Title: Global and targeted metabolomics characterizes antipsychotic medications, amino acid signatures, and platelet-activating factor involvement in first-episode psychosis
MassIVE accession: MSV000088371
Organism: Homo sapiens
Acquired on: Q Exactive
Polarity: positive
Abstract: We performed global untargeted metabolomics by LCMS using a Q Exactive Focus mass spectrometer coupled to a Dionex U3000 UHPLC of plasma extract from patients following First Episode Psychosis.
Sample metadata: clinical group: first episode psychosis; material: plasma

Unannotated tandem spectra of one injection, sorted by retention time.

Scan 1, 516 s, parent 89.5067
STRONG (above 30% of base peak): 56.965, 55.935. MEDIUM (10-30%): 72.937. WEAK (below 10%): 57.935.

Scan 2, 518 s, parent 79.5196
STRONG (above 30% of base peak): 56.965. MEDIUM (10-30%): 53.003. WEAK (below 10%): 77.682, 71.965.

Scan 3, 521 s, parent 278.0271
STRONG (above 30% of base peak): 56.965, 250.006, 231.995. WEAK (below 10%): 236.071, 255.011.

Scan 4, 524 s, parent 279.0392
STRONG (above 30% of base peak): 56.965, 279.039, 250.006, 231.995.

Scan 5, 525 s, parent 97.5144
STRONG (above 30% of base peak): 56.965. MEDIUM (10-30%): 55.935, 72.937.

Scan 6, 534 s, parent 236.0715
STRONG (above 30% of base peak): 56.965. MEDIUM (10-30%): 231.995, 55.935. WEAK (below 10%): 196.170, 73.991, 213.922, 165.107.

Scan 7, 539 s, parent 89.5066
STRONG (above 30% of base peak): 56.965, 55.935. MEDIUM (10-30%): 72.937. WEAK (below 10%): 57.935.

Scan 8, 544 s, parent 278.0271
STRONG (above 30% of base peak): 56.965, 231.995, 250.006. WEAK (below 10%): 255.011, 236.072.

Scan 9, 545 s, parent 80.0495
STRONG (above 30% of base peak): 56.965, 53.003. MEDIUM (10-30%): 80.050. WEAK (below 10%): 54.034.

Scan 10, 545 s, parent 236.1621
STRONG (above 30% of base peak): 56.965, 236.162. MEDIUM (10-30%): 231.995. WEAK (below 10%): 55.935, 73.991, 196.170, 55.055.

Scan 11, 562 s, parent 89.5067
STRONG (above 30% of base peak): 56.965, 55.935, 72.937. MEDIUM (10-30%): 57.935.

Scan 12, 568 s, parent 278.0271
STRONG (above 30% of base peak): 56.965, 250.006, 231.995. MEDIUM (10-30%): 255.011. WEAK (below 10%): 236.071.
